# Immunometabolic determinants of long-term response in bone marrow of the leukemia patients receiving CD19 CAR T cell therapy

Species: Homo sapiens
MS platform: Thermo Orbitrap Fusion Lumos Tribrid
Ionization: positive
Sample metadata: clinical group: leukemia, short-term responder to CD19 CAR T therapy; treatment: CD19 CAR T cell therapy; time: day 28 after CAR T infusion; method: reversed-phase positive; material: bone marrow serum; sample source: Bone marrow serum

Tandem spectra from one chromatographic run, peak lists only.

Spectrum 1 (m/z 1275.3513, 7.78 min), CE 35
129.102	31
136.075	14
141.624	17
141.640	19
141.656	15
178.291	91
195.076	11
226.118	19
230.113	40
354.177	13
358.171	21
462.218	23
469.202	12
575.303	16
761.400	14
874.489	11
1223.609	12
1241.902	11
1253.625	13
1253.764	35
1253.920	11
1254.202	12
1268.623	20
1272.195	13
1272.355	19
1272.634	12
1272.774	23
1275.349	100

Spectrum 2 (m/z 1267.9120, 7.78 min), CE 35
120.080	17
126.054	24
138.054	92
168.065	25
178.286	100
178.296	18
186.076	23
204.086	69
274.091	49
366.138	39
657.233	17
1116.966	17
1142.819	17
1152.519	19
1179.773	20
1181.721	20
1198.142	18
1223.426	21
1228.429	16
1229.992	19
1242.393	23
1251.125	19
1251.347	19
1252.973	15
1259.406	22
1264.480	17
1264.789	15
1267.926	68

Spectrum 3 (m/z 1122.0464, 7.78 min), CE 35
129.102	16
138.054	11
149.597	19
149.607	29
149.618	34
149.627	23
761.400	15
874.486	13
1042.055	19
1081.352	14
1103.283	11
1116.289	16
1116.414	13
1116.534	13
1118.403	13
1119.669	16
1120.167	11
1120.424	11
1122.041	100

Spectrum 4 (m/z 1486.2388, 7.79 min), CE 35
119.081	11
129.102	26
136.075	7
165.154	7
165.173	11
165.191	11
165.209	8
178.283	16
178.293	22
185.091	8
195.076	9
226.118	22
230.113	39
337.150	10
354.176	15
358.171	24
373.135	7
462.218	17
469.203	15
575.301	11
598.244	9
729.285	10
761.402	15
874.478	7
1479.389	11
1483.726	8
1484.237	14
1486.229	100

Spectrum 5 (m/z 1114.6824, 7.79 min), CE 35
120.080	17
129.102	14
148.060	14
178.287	100
230.113	14
334.123	9
358.172	11
462.219	21
575.303	16
761.402	21
874.484	17
1096.676	8
1096.797	30
1096.924	21
1112.559	8
1112.915	8

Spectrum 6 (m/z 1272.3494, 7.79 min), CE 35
92.892	38
104.897	46
106.990	47
118.099	60
139.932	60
194.086	67
296.178	100

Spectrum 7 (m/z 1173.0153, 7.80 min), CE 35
129.102	16
148.060	10
217.081	31
245.076	58
376.116	15
462.219	20
575.302	15
761.402	17
874.485	15
1151.719	10
1151.860	9
1152.006	12
1152.152	12
1170.151	9
1170.297	9
1173.014	100

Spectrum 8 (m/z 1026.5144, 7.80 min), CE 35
120.081	22
129.102	29
148.060	28
217.082	50
245.077	98
376.117	26
462.219	43
575.303	29
761.403	36
874.486	31
1007.878	20
1008.006	17
1026.513	100

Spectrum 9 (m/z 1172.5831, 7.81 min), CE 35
129.102	24
148.060	19
217.082	48
245.076	89
334.124	12
376.117	27
462.220	30
575.304	22
761.405	29
874.488	25
1151.719	13
1151.864	30
1152.013	26
1152.298	18
1170.301	18
1170.446	22
1172.587	100

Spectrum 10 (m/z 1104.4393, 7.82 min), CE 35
120.080	12
136.075	10
147.076	10
178.292	10
248.123	12
270.144	5
398.203	7
416.214	34
417.216	7
702.342	5
1101.687	5
1101.813	8
1101.936	10
1102.062	12
1102.187	14
1102.313	13
1102.438	9
1102.564	5
1104.439	100

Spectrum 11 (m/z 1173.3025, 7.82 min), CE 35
129.102	26
148.060	17
178.285	40
217.081	42
245.076	95
376.116	25
462.218	33
575.301	16
761.401	26
874.484	22
1119.425	16
1152.004	22
1152.148	20
1152.292	17
1170.719	18
1173.299	100

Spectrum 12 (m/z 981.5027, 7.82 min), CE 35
120.080	36
136.075	30
147.076	30
248.123	29
398.203	16
416.213	76
417.217	14
702.340	22
979.388	16
979.499	29
979.611	47
979.724	24
979.833	47
979.945	36
981.500	100

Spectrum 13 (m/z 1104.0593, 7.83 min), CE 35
120.080	10
136.075	8
147.076	10
178.283	10
178.293	16
248.123	15
416.213	36
417.216	7
702.340	6
1101.811	8
1101.934	16
1102.060	23
1102.184	12
1102.310	19
1104.060	100

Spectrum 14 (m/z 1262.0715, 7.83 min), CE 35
120.080	4
129.102	4
136.075	3
140.181	3
140.197	3
140.213	4
140.229	4
140.244	3
140.260	2
147.076	4
169.096	2
178.286	8
230.113	2
248.124	9
270.144	4
398.203	5
416.214	22
417.216	5
1255.923	3
1259.078	2
1259.215	2
1259.353	3
1259.496	6
1259.641	5
1259.785	3
1259.923	5
1260.072	4
1262.074	100

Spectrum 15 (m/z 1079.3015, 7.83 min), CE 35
120.080	22
136.075	16
147.076	21
178.286	25
248.124	21
398.203	14
416.214	62
702.341	16
1076.925	19
1077.051	34
1077.175	23
1077.299	27
1077.430	16
1077.550	15
1079.301	100

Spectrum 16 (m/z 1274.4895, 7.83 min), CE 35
119.081	3
120.080	3
129.102	7
136.075	3
141.592	4
141.608	4
141.624	3
141.640	3
178.284	5
178.294	4
226.118	4
230.113	9
354.177	3
358.171	6
462.218	5
575.302	4
761.402	5
874.483	3
1266.333	3
1268.053	4
1268.195	4
1268.627	4
1270.912	3
1271.916	3
1272.057	7
1272.342	4
1272.635	4
1274.490	100

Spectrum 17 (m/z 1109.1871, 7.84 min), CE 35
120.080	20
136.075	14
147.076	16
178.291	13
248.123	19
270.144	8
398.203	9
416.214	52
440.214	10
702.341	10
1106.689	11
1106.812	12
1106.936	13
1107.062	18
1107.188	21
1107.313	15
1107.438	13
1109.188	100

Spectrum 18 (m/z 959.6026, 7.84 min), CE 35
120.080	49
136.075	37
147.076	27
248.123	30
416.213	67
702.339	28
922.698	22
930.480	20
932.469	20
936.814	23
940.250	20
941.676	26
942.316	20
957.375	38
957.484	42
957.606	49
957.709	41
957.826	46
959.595	100

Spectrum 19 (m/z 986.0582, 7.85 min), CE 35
120.080	32
136.075	28
147.076	24
248.124	27
416.214	77
417.217	16
702.341	20
983.833	21
983.948	27
984.055	30
984.166	35
984.280	55
984.391	33
984.502	26
986.057	100

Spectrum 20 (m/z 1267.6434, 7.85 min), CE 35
120.081	5
129.102	4
130.050	2
136.075	3
140.816	2
140.832	3
140.848	4
140.864	4
140.879	3
140.895	2
147.076	3
169.097	2
216.098	2
230.113	2
248.124	7
270.145	3
398.203	4
416.214	18
417.217	3
422.204	2
440.213	5
1219.613	2
1261.638	2
1265.063	3
1265.217	2
1265.640	2
1267.640	100

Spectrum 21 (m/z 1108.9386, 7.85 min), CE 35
120.080	34
136.075	32
147.076	30
248.123	38
398.203	21
416.213	99
440.213	25
702.341	25
1106.685	23
1106.807	19
1106.936	64
1107.059	46
1107.191	56
1108.935	100

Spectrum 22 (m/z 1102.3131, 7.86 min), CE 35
120.080	22
136.075	19
147.076	21
248.124	24
398.203	13
416.214	65
417.217	13
440.214	11
702.342	17
1099.686	10
1099.810	19
1099.934	22
1100.061	20
1100.185	14
1100.310	11
1100.437	10
1102.312	100

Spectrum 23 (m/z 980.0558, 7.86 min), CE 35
120.081	42
136.076	34
147.076	33
248.124	32
398.203	18
416.214	80
440.214	17
702.341	26
977.497	25
977.609	28
977.719	34
977.830	32
977.942	47
978.052	34
978.164	27
978.278	19
980.054	100

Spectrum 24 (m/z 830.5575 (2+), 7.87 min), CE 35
110.071	37
120.080	59
129.102	89
136.075	39
149.599	56
149.609	100
149.619	95
149.629	60
800.946	31
814.070	32
819.168	33
820.762	35
824.042	30
839.046	31
842.485	31
854.642	41
857.025	39
865.529	43
872.119	41
872.880	44
880.735	61
891.800	39
899.066	30
905.150	31
911.994	37
915.067	38
924.505	30
927.298	31

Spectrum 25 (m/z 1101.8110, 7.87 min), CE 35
120.080	31
136.075	25
147.076	34
248.123	36
398.203	21
416.213	100
417.216	23
440.213	23
702.341	28
1099.682	32
1099.806	30
1099.934	55
1100.061	34
1101.807	94

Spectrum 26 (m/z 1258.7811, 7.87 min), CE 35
120.081	21
129.102	25
130.050	12
136.076	19
139.911	11
139.927	17
139.943	19
139.959	17
139.974	14
139.990	9
147.076	20
169.097	12
178.287	12
230.114	11
248.124	40
270.145	19
398.203	19
416.214	100
417.217	18
422.203	9
440.214	31
1229.297	9
1252.782	9
1253.347	9
1253.494	8
1256.923	10
1257.068	15
1257.211	12

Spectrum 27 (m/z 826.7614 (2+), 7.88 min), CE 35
110.071	35
120.080	63
129.102	100
136.075	25
149.601	29
149.611	46
149.622	32
149.631	19
159.091	40
817.719	20
834.189	19
844.505	19
854.342	18
859.110	19
864.178	19
865.158	24
865.798	33
867.599	20
872.200	20
878.551	22
878.770	20
881.849	19
885.713	20
887.102	18
895.073	27
903.836	30
917.247	19
920.906	25

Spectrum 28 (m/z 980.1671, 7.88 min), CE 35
120.080	45
136.075	36
147.076	39
178.284	33
248.123	46
416.213	100
417.217	24
440.213	23
702.341	31
977.493	23
977.608	43
977.719	36
977.829	41
977.944	65
978.056	35
978.275	32
980.167	89

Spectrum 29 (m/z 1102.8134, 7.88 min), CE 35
120.080	42
136.075	33
147.076	32
178.284	34
248.124	46
416.214	100
417.216	23
440.213	19
702.342	25
1099.806	35
1099.933	32
1100.060	31
1100.187	25
1100.309	33
1100.439	19
1102.813	19

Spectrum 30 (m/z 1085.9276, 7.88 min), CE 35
120.080	31
129.102	14
136.075	21
169.096	16
178.289	30
288.155	61
440.213	15
1071.170	14
1083.674	27
1083.792	31
1083.925	43
1084.051	25
1084.173	18
1084.297	40
1085.923	100

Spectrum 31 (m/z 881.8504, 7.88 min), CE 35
120.080	30
130.049	11
136.075	24
147.076	21
178.291	37
248.123	18
416.213	42
594.255	14
702.340	16
870.003	13
878.348	12
879.846	18
879.946	28
880.044	44
880.148	49
880.249	31
880.347	32
881.848	100

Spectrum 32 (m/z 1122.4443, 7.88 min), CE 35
120.080	15
136.075	10
147.076	12
149.595	8
149.605	15
149.615	19
149.625	12
248.123	15
270.144	9
398.201	8
416.213	38
417.217	10
440.212	7
702.339	11
1092.831	7
1117.562	12
1119.809	9
1119.937	23
1120.183	8
1120.434	10
1120.563	22
1122.438	100

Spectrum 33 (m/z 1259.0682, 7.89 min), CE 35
120.080	7
129.102	8
136.075	8
139.895	4
139.911	5
139.926	7
139.942	7
139.958	4
147.076	7
169.097	4
178.287	19
230.113	4
248.123	16
270.144	8
398.203	9
416.213	37
417.216	6
422.203	3
440.213	9
858.348	4
1228.955	4
1238.630	5
1256.777	5
1257.071	3
1259.065	100

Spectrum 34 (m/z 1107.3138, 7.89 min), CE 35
120.080	20
129.102	9
136.075	10
147.076	9
178.289	55
248.123	18
416.213	36
440.214	11
702.340	10
1082.215	9
1104.929	12
1105.062	8
1105.310	10
1105.430	9
1107.310	100

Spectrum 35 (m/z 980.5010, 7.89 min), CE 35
120.080	49
130.049	18
136.075	38
147.076	37
178.285	100
178.295	26
248.124	38
416.213	75
702.339	22
971.873	18
976.050	18
976.160	17
977.826	46
977.941	50
978.054	40
978.166	26
978.385	18

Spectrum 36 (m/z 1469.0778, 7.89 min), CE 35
120.080	4
129.102	7
130.049	2
136.075	3
141.102	2
147.076	3
163.210	3
163.229	5
163.247	5
163.266	4
163.284	3
163.303	2
169.096	3
178.287	2
216.097	2
230.113	3
248.123	9
270.144	5
311.171	2
398.202	5
416.213	22
417.216	4
422.202	4
440.213	9
1461.731	2
1466.069	2
1466.571	2
1469.075	100

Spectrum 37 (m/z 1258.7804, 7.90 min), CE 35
120.080	33
129.102	22
136.075	20
139.911	22
139.926	25
139.942	26
147.076	20
169.097	15
178.286	95
248.123	47
270.144	22
381.176	11
398.203	23
416.213	100
417.216	15
440.213	35
1221.584	14
1240.627	16
1244.060	12
1252.920	13
1253.058	17
1256.496	13
1256.780	24
1256.916	38
1257.212	14
1258.781	18

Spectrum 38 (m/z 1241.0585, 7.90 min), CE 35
120.080	5
129.102	4
136.075	4
137.878	3
137.894	4
137.910	4
137.926	4
137.941	3
141.102	4
169.096	6
178.287	11
270.144	3
288.155	15
289.157	2
440.212	6
1185.601	2
1224.461	2
1228.621	2
1232.623	3
1234.766	3
1236.245	2
1238.375	3
1238.788	3
1239.055	5
1241.057	100

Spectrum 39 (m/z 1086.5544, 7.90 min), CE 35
120.080	33
129.102	17
136.075	25
169.096	21
178.285	42
178.295	13
270.144	15
288.155	80
289.159	14
440.213	16
1071.418	17
1071.547	16
1083.676	34
1083.926	35
1084.048	49
1084.572	22
1086.553	100

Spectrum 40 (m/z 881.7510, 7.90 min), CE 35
120.080	48
136.075	40
147.076	25
178.288	81
248.124	33
398.202	16
416.213	56
440.213	14
594.255	18
643.788	14
702.342	20
875.114	14
878.244	25
879.609	17
879.841	28
879.943	82
880.047	100
880.148	70
880.248	69
881.748	64

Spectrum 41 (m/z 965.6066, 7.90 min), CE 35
120.080	58
136.075	36
149.603	41
149.614	57
149.624	45
288.155	100
943.474	35
960.157	36
962.698	34
963.145	38
963.261	58
963.473	46
963.597	46
963.712	83
965.594	90

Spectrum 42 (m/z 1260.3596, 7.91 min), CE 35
120.080	28
129.102	32
130.049	14
136.075	20
139.959	15
139.974	20
139.990	19
147.076	24
169.096	14
178.282	36
178.292	98
216.097	15
230.112	14
248.123	46
270.144	24
398.203	16
416.213	100
417.216	23
440.213	30
1210.785	17
1245.343	12
1247.482	13
1253.779	13
1257.208	13
1257.353	35
1257.501	14
1257.782	17
1260.356	82

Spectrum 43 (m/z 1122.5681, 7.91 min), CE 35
120.080	23
136.075	19
147.076	19
178.282	21
178.292	66
248.123	25
398.203	12
416.213	60
417.216	14
440.213	14
702.341	16
1107.240	15
1111.397	20
1119.937	24
1120.063	25
1120.188	17
1120.312	28
1122.565	100

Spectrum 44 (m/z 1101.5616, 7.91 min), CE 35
120.080	15
129.102	11
130.050	9
136.075	10
147.076	11
178.281	18
178.291	100
248.123	16
416.213	36
440.213	9
1100.051	14

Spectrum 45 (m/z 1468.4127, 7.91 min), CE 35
120.080	18
129.102	38
136.075	14
147.076	18
149.605	14
149.615	19
149.625	12
163.229	12
163.247	24
163.266	22
163.284	19
163.303	16
163.322	10
169.097	12
230.113	12
248.123	39
270.144	20
311.171	10
398.202	24
416.213	100
417.216	25
422.203	17
440.213	36
441.216	9
1461.557	10
1461.906	16
1462.238	21
1466.741	18

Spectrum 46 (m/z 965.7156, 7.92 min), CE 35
120.080	37
178.289	100
288.155	68
947.926	23
949.710	24
959.198	28
962.346	23
963.081	27
963.217	23
963.371	24
963.489	46
963.597	41
963.821	24
963.934	29
964.039	29
965.707	62

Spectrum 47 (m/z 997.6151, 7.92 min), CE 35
120.080	48
136.075	39
147.076	30
178.288	87
248.123	33
416.213	85
702.340	22
979.703	22
983.943	33
993.608	26
994.489	23
995.386	27
995.611	34
995.727	23
995.841	45
995.952	33
996.056	71
997.614	100

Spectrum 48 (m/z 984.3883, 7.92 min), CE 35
120.080	36
136.075	25
149.599	28
149.609	47
149.619	44
149.628	27
248.124	21
416.213	40
816.618	18
971.951	18
979.366	28
981.166	17
982.055	26
982.164	33
982.274	18
982.386	24
982.496	31
982.718	26
984.386	100

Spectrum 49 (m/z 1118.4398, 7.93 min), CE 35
120.080	13
129.102	7
136.075	12
147.076	10
178.289	52
248.123	10
416.213	33
1067.721	8
1101.812	9
1103.402	14
1109.266	9
1114.447	16
1115.224	9
1115.930	7
1116.061	9
1116.181	12
1116.323	11
1118.441	100

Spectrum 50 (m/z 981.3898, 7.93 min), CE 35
79.953	47
84.080	100
85.112	55
129.102	62
168.823	51
305.229	58
410.490	56
702.923	61
754.778	73
770.363	68
788.118	55

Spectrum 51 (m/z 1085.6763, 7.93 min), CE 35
120.080	25
136.075	18
178.286	100
178.296	14
288.155	48
1028.660	17
1079.656	17
1081.114	16
1083.677	21
1083.801	17
1083.924	19
